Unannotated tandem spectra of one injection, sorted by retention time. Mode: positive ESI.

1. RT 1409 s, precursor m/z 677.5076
High (>30%): 677.4536; 677.5089; 677.9561 | Low (<5%): 676.4549

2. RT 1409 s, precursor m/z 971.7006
High (>30%): 971.7008 | Low (<5%): 702.4700

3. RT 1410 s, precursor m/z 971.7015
High (>30%): 971.7018 | Low (<5%): 699.4900; 767.4783

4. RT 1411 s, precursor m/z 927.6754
High (>30%): 927.6752

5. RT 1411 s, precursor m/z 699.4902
High (>30%): 699.4894 | Mid (5-30%): 634.4084; 669.4807; 670.4820 | Low (<5%): 62.9814; 120.0039; 286.2116; 312.2298; 427.2546; 457.2646

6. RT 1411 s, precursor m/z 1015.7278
High (>30%): 1015.7269

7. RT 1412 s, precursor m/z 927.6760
High (>30%): 927.6744 | Low (<5%): 645.4189

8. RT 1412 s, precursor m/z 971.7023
High (>30%): 971.7009 | Low (<5%): 689.4437

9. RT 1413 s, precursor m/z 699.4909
High (>30%): 699.4890 | Mid (5-30%): 120.0035; 427.2546; 669.4786; 670.4822 | Low (<5%): 62.9822; 286.2119; 312.2268; 634.4085; 671.4868

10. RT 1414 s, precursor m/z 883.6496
High (>30%): 883.6505

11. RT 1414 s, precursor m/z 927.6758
High (>30%): 927.6764

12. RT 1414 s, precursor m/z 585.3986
High (>30%): 585.3993

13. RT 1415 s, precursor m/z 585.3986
High (>30%): 585.3987

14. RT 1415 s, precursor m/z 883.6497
High (>30%): 883.6495

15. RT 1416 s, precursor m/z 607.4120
High (>30%): 607.4114 | Low (<5%): 227.2003

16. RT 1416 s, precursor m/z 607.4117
High (>30%): 607.4118 | Low (<5%): 227.2009; 309.2788

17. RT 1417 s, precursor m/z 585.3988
High (>30%): 585.3989

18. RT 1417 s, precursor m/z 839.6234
High (>30%): 839.6235 | Low (<5%): 702.4738; 703.4780

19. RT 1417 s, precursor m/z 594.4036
High (>30%): 594.4036 | Mid (5-30%): 592.4829

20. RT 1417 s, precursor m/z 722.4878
High (>30%): 721.4799; 721.9815; 722.4871

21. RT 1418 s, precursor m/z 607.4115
High (>30%): 607.4117 | Low (<5%): 227.2009; 309.2792

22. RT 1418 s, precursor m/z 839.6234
High (>30%): 839.6229 | Low (<5%): 634.4084; 702.4718; 703.4773

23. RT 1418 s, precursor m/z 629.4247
High (>30%): 629.4240 | Low (<5%): 227.2025; 309.2792

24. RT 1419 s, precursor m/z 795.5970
High (>30%): 795.5956 | Low (<5%): 728.4885

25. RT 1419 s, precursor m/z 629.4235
High (>30%): 629.4238 | Low (<5%): 227.2012; 309.2799

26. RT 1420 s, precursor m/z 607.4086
High (>30%): 607.4102 | Low (<5%): 227.2001; 309.2798

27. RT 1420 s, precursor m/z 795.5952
High (>30%): 795.5947 | Low (<5%): 728.4844

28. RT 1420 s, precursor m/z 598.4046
High (>30%): 598.4052

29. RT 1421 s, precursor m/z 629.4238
High (>30%): 629.4237 | Low (<5%): 227.2009; 309.2790

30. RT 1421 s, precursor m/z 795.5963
High (>30%): 795.5953 | Low (<5%): 728.4832; 729.4891

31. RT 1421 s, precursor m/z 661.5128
High (>30%): 629.4231; 629.9252; 661.5126 | Mid (5-30%): 630.4254 | Low (<5%): 419.2876; 590.4758; 630.9287

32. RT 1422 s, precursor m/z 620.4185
High (>30%): 620.4185 | Low (<5%): 617.9197

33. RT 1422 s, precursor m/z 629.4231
High (>30%): 629.4231 | Low (<5%): 227.2009; 309.2787

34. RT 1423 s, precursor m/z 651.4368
High (>30%): 651.4366 | Low (<5%): 227.2004; 309.2795; 620.4177

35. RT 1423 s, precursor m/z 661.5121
High (>30%): 661.5120 | Mid (5-30%): 629.4243; 629.9259 | Low (<5%): 419.2867; 590.4747; 630.4243

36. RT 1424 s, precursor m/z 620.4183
High (>30%): 620.4185 | Mid (5-30%): 619.4399

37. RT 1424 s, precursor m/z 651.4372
High (>30%): 651.4379 | Low (<5%): 227.2008; 309.2799; 649.4541

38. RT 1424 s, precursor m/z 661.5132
High (>30%): 661.5128 | Mid (5-30%): 629.4235; 629.9266 | Low (<5%): 419.2889; 590.4764; 630.4268; 659.4236; 659.9264

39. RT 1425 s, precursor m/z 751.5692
High (>30%): 751.5705 | Mid (5-30%): 683.4947 | Low (<5%): 134.0187; 651.4372; 684.4989

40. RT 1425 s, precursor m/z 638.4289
High (>30%): 638.4299 | Mid (5-30%): 636.4304 | Low (<5%): 308.2614

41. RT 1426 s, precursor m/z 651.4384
High (>30%): 651.4374 | Low (<5%): 227.2012; 228.2051; 309.2799

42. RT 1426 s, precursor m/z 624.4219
High (>30%): 624.4216

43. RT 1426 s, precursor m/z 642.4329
High (>30%): 642.4329

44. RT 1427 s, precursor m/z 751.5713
High (>30%): 751.5710 | Mid (5-30%): 651.4407; 651.9376; 683.4937; 684.4990

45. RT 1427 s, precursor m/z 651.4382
High (>30%): 651.4379 | Low (<5%): 227.2013; 309.2797

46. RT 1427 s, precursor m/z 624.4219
High (>30%): 624.4211

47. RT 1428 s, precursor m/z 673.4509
High (>30%): 673.4495 | Low (<5%): 227.1997; 265.9626; 642.4313; 642.9332

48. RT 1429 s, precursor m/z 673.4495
High (>30%): 673.4495 | Low (<5%): 129.9871; 226.9507; 227.2006; 265.9629; 309.2796; 642.4314; 642.9365

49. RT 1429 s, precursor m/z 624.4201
High (>30%): 624.4206

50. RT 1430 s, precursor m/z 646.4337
High (>30%): 646.4336 | Low (<5%): 227.2013; 265.9622; 309.2787

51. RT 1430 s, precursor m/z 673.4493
High (>30%): 673.4495 | Low (<5%): 227.2006; 265.9633; 309.2788

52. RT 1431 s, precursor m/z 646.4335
High (>30%): 646.4338

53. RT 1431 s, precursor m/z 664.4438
High (>30%): 664.4453 | Low (<5%): 663.4670

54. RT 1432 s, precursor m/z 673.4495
High (>30%): 673.4484 | Low (<5%): 226.9518; 227.2007; 265.9621; 309.2795; 310.2835

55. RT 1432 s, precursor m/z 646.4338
High (>30%): 646.4332

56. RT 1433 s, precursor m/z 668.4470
High (>30%): 668.4469 | Mid (5-30%): 227.2007 | Low (<5%): 309.2790; 665.9477

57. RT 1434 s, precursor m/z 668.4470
High (>30%): 668.4477 | Low (<5%): 227.2008; 309.2765; 634.9359; 665.9518

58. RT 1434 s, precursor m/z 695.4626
High (>30%): 695.4622 | Low (<5%): 227.2003

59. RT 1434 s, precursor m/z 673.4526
High (>30%): 673.4495 | Low (<5%): 90.9768; 227.2009; 265.9618; 309.2785; 537.3928

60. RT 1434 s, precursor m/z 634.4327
High (>30%): 634.4338 | Mid (5-30%): 226.9514 | Low (<5%): 90.9769; 598.3973

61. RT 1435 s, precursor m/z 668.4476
High (>30%): 668.4478 | Low (<5%): 227.2013; 307.2635; 634.4344; 634.9338

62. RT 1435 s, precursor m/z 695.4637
High (>30%): 695.4624 | Low (<5%): 227.2005; 309.2785

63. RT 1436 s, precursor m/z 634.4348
High (>30%): 634.4337 | Mid (5-30%): 226.9521 | Low (<5%): 90.9765; 362.9252

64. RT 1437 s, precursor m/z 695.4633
High (>30%): 695.4631 | Low (<5%): 227.2006; 309.2798

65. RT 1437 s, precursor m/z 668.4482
High (>30%): 668.4479 | Low (<5%): 307.2639; 634.4352; 634.9356; 635.4344

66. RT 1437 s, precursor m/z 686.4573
High (>30%): 686.4579 | Low (<5%): 307.2649; 683.9600

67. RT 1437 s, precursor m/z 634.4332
High (>30%): 634.4330 | Mid (5-30%): 90.9769; 226.9517

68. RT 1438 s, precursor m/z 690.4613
High (>30%): 690.4600 | Mid (5-30%): 227.2013 | Low (<5%): 81.0700; 309.2794; 656.4485; 656.9485; 687.9622

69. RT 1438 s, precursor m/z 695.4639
High (>30%): 695.4631 | Low (<5%): 227.2005; 228.2043; 309.2791

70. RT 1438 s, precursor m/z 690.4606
High (>30%): 690.4593 | Mid (5-30%): 227.2006 | Low (<5%): 307.2634; 309.2797; 310.2822; 656.4463; 656.9493; 687.9610

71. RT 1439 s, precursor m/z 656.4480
High (>30%): 656.4464 | Low (<5%): 654.4299

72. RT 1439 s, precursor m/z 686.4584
High (>30%): 686.4563 | Mid (5-30%): 307.2627 | Low (<5%): 656.4459

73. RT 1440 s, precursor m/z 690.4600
High (>30%): 690.4604 | Low (<5%): 227.2009; 307.2638; 309.2791; 626.4724; 656.4476; 656.9464

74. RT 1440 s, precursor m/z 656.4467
High (>30%): 656.4475 | Low (<5%): 654.4330; 654.9314

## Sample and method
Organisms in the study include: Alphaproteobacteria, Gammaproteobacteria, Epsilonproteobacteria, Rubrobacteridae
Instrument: maXis
Study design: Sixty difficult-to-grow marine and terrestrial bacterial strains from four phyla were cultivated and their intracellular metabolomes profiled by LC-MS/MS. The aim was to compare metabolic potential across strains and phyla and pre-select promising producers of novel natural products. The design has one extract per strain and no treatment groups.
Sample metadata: method: C18 reversed phase, positive ESI, maXis QToF; extract: acetone extract of biomass; material: bacterial cells
Dataset: A metabolomics toolbox to assess and compare the metabolic potential of unexplored recalcitrant bacteria
Tags: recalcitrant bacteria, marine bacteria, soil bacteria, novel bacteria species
